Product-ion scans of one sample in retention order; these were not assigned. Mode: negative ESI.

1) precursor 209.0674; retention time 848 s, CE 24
strong (>30%): 119.962 207.012 209.067
medium (5-30%): 59.012 61.987 76.969 79.009 89.924 117.946 127.000 141.016 154.029 163.952 164.895 191.056

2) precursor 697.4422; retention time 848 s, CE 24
strong (>30%): 505.322
medium (5-30%): 57.930 58.069 80.081 107.872 285.066 322.950 363.986 422.330 583.516

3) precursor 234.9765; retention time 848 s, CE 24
strong (>30%): 59.013
medium (5-30%): 191.984 207.954
weak (<5%): 83.024

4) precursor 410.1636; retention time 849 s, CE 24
strong (>30%): 325.185
medium (5-30%): 52.038 61.987 92.072 316.060 326.190 352.318 410.162

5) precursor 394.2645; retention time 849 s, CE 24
strong (>30%): 59.013 61.987 311.170 325.185
medium (5-30%): 60.016 61.984 94.939 130.137 312.173 326.188 345.763 348.702

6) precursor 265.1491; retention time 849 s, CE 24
strong (>30%): 61.987 265.148
medium (5-30%): 60.087 96.959 99.927 112.985 114.002 127.000 128.846 149.944 166.050

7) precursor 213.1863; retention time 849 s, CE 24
strong (>30%): 61.987 168.989 213.186
medium (5-30%): 59.012 92.076 180.033 197.991

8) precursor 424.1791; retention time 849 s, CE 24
strong (>30%): 61.987 92.075 339.202 340.204
medium (5-30%): 278.160 302.054 325.184

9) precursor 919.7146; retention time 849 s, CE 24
strong (>30%): 92.073 115.920 741.611 742.605
medium (5-30%): 82.903 138.170 158.975 167.943 189.772 284.191 308.295 370.125 465.493 493.513 503.726 554.609 572.766 873.707

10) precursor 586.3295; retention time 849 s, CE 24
strong (>30%): 61.987
medium (5-30%): 92.073 191.924 232.233 255.233

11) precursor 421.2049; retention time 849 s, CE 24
strong (>30%): 61.987 339.201
medium (5-30%): 59.012 62.024 89.023 128.871 150.025 193.792 340.204

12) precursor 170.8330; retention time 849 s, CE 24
strong (>30%): 170.833
medium (5-30%): 59.012 61.987 89.023 125.096 127.112 168.836 168.989 169.087

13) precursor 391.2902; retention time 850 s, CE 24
strong (>30%): 59.013

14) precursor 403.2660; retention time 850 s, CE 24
strong (>30%): 61.987 269.035 403.264
medium (5-30%): 67.941 146.965 270.035 323.382

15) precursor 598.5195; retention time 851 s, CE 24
strong (>30%): 61.987
medium (5-30%): 59.012 81.080 92.075 112.987 305.155 325.292 405.091 523.651

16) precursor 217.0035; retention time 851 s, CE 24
strong (>30%): 59.013 61.987 170.887 171.885 174.992 215.010
medium (5-30%): 215.053 217.003

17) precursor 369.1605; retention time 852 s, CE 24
strong (>30%): 61.987 311.170 367.358
medium (5-30%): 73.002 90.058 109.116

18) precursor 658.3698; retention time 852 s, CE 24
strong (>30%): 61.987 92.075
medium (5-30%): 70.774 71.640 71.945 85.165 91.252 127.322 131.239 192.729

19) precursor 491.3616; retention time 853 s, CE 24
strong (>30%): 51.910 61.987 81.903 88.867 92.075 119.857 338.303 375.209
medium (5-30%): 55.034

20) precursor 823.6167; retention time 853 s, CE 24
strong (>30%): 61.987
medium (5-30%): 279.233 281.249

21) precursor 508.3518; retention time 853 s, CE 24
strong (>30%): 59.013 61.987
medium (5-30%): 53.066 66.035 92.073 92.078 170.794 209.923 339.203 423.208

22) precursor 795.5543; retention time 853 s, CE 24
strong (>30%): 61.987 255.234 281.249
medium (5-30%): 67.022 67.096 90.109 92.076 183.850 256.236 257.897 351.881 536.346

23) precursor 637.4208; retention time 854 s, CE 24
strong (>30%): 505.323
medium (5-30%): 50.021 75.056 248.808 281.777

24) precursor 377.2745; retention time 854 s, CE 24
strong (>30%): 61.987 92.072 92.077 324.813 327.108

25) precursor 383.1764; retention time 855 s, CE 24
strong (>30%): 59.013 297.154 323.155 325.185
medium (5-30%): 52.971 61.987 62.990 92.072 92.077 326.187 381.372

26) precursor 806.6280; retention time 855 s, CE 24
strong (>30%): 255.234 256.236 281.249 282.253 627.524
medium (5-30%): 61.987 92.071 92.076 95.015 168.043 257.241 628.526 629.521 744.557 745.559 746.571 759.614 760.617

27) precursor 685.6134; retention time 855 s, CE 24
strong (>30%): 61.987
medium (5-30%): 55.939 59.091 70.948 92.073 92.079 131.025 210.056 315.796 376.231 481.512 490.113 506.326 638.416 668.804

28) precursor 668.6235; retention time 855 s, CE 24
strong (>30%): 92.075 160.839 200.214 320.037 449.515 588.112
medium (5-30%): 54.978 64.006 94.077

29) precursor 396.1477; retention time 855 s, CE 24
strong (>30%): 61.987 311.170
medium (5-30%): 59.012 92.071 92.076 129.908 312.174 339.200

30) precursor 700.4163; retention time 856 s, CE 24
strong (>30%): 61.987
weak (<5%): 64.015

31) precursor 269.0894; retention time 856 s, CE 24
strong (>30%): 59.012
medium (5-30%): 61.987 63.017 69.066 83.024 92.075 102.080 141.942 204.005 267.234

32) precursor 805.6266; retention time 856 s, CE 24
strong (>30%): 255.233 281.249
medium (5-30%): 253.219 256.236 282.252 627.521 628.525 744.559 745.560 759.615
weak (<5%): 168.043 255.206 760.614

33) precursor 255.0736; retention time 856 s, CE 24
strong (>30%): 61.987 253.217
medium (5-30%): 119.946

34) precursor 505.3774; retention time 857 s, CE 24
strong (>30%): 59.013
medium (5-30%): 445.355 459.329 460.330
weak (<5%): 92.076

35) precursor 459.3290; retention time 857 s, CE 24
strong (>30%): 459.328
medium (5-30%): 92.073
weak (<5%): 51.037 51.956 52.036 63.888 339.200

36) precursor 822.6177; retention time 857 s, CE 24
strong (>30%): 61.987
medium (5-30%): 281.250

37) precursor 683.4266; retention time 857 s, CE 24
strong (>30%): 505.321 506.324
medium (5-30%): 56.947 59.012 61.987 92.074 146.966 240.863 369.787

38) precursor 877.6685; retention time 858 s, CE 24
strong (>30%): 92.076 92.927 116.928 243.816 696.822 699.562 741.617 742.605 770.487

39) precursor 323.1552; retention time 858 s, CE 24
strong (>30%): 61.987 191.056 255.233 323.153
medium (5-30%): 119.947 146.965

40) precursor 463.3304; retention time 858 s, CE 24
strong (>30%): 59.013 61.987
medium (5-30%): 83.024 165.841 249.873 297.154 311.170 330.807

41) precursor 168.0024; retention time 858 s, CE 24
strong (>30%): 61.987 83.024
medium (5-30%): 59.012 92.073 92.079
weak (<5%): 74.966 84.027 125.096

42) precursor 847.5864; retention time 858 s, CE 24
strong (>30%): 61.987
medium (5-30%): 70.881 92.074 112.985 135.094 281.250 282.254 336.417 370.830 771.571 780.343

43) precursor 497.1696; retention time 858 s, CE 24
strong (>30%): 497.170
medium (5-30%): 85.002 92.074 122.957 140.056 380.708 462.447

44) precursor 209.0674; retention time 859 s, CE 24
strong (>30%): 59.012 61.987 76.969 92.076 119.962 127.000 191.057 207.012 209.067
medium (5-30%): 50.963 90.923 92.071 117.946 164.895 168.021

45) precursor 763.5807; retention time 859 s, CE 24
strong (>30%): 61.987 92.073 444.533 587.463 627.524 752.359
medium (5-30%): 80.957 296.357

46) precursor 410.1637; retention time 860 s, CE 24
strong (>30%): 325.185
medium (5-30%): 61.987 92.071 92.076 305.772 311.168 326.189 340.204

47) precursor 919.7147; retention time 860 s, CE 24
strong (>30%): 158.975 741.609 742.608
medium (5-30%): 100.933 115.919 156.980 436.353 494.689 852.584 866.979 873.700

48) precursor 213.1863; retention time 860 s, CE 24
strong (>30%): 61.987 168.989 180.033 213.186
medium (5-30%): 59.013 92.073 124.957 197.992 211.170

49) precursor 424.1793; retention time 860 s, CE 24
strong (>30%): 339.202
medium (5-30%): 61.987 82.082 92.075 325.187 340.204

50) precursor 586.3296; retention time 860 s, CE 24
strong (>30%): 61.987
medium (5-30%): 177.876 246.029 255.233

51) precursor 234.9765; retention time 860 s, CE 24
strong (>30%): 59.013
medium (5-30%): 191.984
weak (<5%): 207.952

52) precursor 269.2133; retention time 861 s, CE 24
strong (>30%): 59.013 269.217
medium (5-30%): 61.987 66.911 83.023 95.120 135.975 184.936 237.870 267.234

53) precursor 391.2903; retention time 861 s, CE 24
strong (>30%): 59.013

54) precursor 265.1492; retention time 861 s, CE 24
strong (>30%): 265.149
medium (5-30%): 61.987 71.998 83.024 96.959 112.985

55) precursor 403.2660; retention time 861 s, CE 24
strong (>30%): 61.987 269.034 403.265
medium (5-30%): 56.986 73.878 74.990 75.064 135.078 139.885 185.920 274.747 381.139

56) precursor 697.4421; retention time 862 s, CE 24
strong (>30%): 92.072 92.077 505.323 506.321
medium (5-30%): 59.925 61.987 83.049 266.012 282.069 507.181 611.920

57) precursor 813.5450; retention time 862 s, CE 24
strong (>30%): 61.987 92.074 108.907 195.185 223.133 249.216 303.234 338.039 344.941 387.323

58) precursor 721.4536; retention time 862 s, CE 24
strong (>30%): 83.024
medium (5-30%): 57.501 67.809 77.689 78.251 120.775 168.321 229.815 523.159

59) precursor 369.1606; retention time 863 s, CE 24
strong (>30%): 61.987 311.170
medium (5-30%): 73.936 95.973

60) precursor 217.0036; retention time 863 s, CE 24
strong (>30%): 59.012 61.987 171.885 174.992 215.010
medium (5-30%): 81.914 126.102 170.887 215.051 217.003

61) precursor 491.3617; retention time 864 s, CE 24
strong (>30%): 55.988 61.987 92.072 92.078 154.085 339.200 420.477

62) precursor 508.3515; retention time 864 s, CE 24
strong (>30%): 59.012 61.987
medium (5-30%): 92.075 111.942 151.819 259.826 270.705 311.741 438.679

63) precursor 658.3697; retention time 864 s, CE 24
strong (>30%): 61.987
medium (5-30%): 52.477 66.314 70.610 83.285 150.361 163.230 204.842 540.026

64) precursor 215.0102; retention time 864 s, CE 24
strong (>30%): 61.987 213.185 215.010
medium (5-30%): 59.012 92.076 126.954 154.947 213.149

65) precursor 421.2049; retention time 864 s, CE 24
strong (>30%): 61.987 92.073 339.200
medium (5-30%): 59.012 92.078 130.933 288.034 340.204

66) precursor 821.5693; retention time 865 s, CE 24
strong (>30%): 61.987
medium (5-30%): 255.234 281.250 627.523 628.525
weak (<5%): 256.236 331.262

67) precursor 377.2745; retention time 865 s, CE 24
strong (>30%): 58.060 61.987 68.957 75.049 92.077 97.106 129.975 200.155 312.054

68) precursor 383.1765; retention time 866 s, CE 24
strong (>30%): 59.013 297.155 325.185
medium (5-30%): 61.987 118.041 323.155 324.155

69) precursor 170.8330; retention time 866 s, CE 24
strong (>30%): 168.836 170.833
medium (5-30%): 59.013 61.987 89.023 125.095 127.075 127.112 168.989 169.087

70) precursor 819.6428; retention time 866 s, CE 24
strong (>30%): 255.234 281.249 627.522
medium (5-30%): 57.974 59.013 61.987 165.197 250.093 256.238 282.254 303.233 596.247 628.520 714.243 744.555 745.559 746.557 759.625

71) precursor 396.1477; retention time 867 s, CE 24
strong (>30%): 61.987 311.170
medium (5-30%): 59.012 92.075 98.035 118.086 146.965 312.173 337.998 339.200

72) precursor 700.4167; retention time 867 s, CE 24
strong (>30%): 61.987
medium (5-30%): 165.957 256.714 372.370 507.324 515.887 555.243
weak (<5%): 71.038

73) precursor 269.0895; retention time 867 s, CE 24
strong (>30%): 59.013
medium (5-30%): 61.937 61.987 197.108 209.068 242.766 267.233

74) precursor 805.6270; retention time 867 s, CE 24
strong (>30%): 255.233 281.249 627.520
medium (5-30%): 168.042 255.259 256.238 282.253 628.527 744.554 745.557 759.627 760.617
weak (<5%): 208.234 297.307 370.864 552.407

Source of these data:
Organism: Homo sapiens
MS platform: Thermo Q Exactive Orbitrap
Preparation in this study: Cells extracted with cold methanol (2e6 cells/mL), 30 min at -20C, clarified by centrifugation. Reversed-phase UPLC HSS T3, Q Exactive Orbitrap, top10 DDA, positive and negative modes; LipidSearch.
Strain: mobilized peripheral blood CD34+ cells
Material: cultured cells
This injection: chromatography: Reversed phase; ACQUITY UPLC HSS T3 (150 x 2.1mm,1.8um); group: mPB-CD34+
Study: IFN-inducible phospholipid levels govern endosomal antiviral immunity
